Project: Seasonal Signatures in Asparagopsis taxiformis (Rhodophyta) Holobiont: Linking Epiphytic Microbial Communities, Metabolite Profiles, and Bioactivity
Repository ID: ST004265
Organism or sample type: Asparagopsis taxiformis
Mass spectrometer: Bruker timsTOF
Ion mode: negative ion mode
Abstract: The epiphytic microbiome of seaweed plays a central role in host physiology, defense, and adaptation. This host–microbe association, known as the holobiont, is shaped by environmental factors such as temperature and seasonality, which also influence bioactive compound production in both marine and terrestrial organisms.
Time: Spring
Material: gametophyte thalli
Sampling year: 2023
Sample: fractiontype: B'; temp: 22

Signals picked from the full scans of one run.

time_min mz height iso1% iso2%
1.25 250.7546 1.6e3 - -
1.25 160.8434 1.3e3 - -
1.26 252.7525 1.3e3 - -
1.30 298.9020 1.4e3 - -
1.37 256.8914 2.5e3 - -
1.40 180.8424 1.8e3 - -
1.47 350.7354 1.9e3 - -
1.49 178.8446 1.9e3 - -
1.50 116.9508 1.5e3 - -
1.50 255.2341 1.2e3 - -
1.52 198.9544 1.2e3 - -
1.54 160.9152 4.7e3 - -
1.57 322.8635 2.0e3 - -
1.59 158.9180 3.9e3 - -
1.59 116.9287 1.7e3 - -
1.59 388.8353 1.5e3 - -
1.63 252.7524 1.2e3 - -
1.73 162.9124 1.6e3 - -
1.80 156.9435 2.2e3 - -
1.90 176.9367 1.3e3 - -
1.99 222.9155 3.9e3 - -
2.05 228.8336 1.1e3 - -
2.14 288.8878 1.7e3 - -
2.21 264.9262 1.3e3 - -
2.23 206.8625 4.8e3 - -
2.23 140.9197 1.4e3 - -
2.40 256.8916 1.3e3 - -
2.45 276.8004 1.1e3 - -
2.52 226.8329 1.1e3 - -
2.60 140.9194 1.3e3 - -
2.67 116.9507 1.4e3 - -
2.71 142.9176 1.5e3 - -
2.79 116.9508 1.2e3 - -
2.81 294.8443 1.5e3 - -
2.83 176.9365 1.6e3 - -
2.89 294.9049 1.5e3 - -
3.02 292.8459 1.4e3 - -
3.02 140.9195 1.4e3 - -
3.08 220.8298 2.0e3 - -
3.22 249.8187 1.2e3 - -
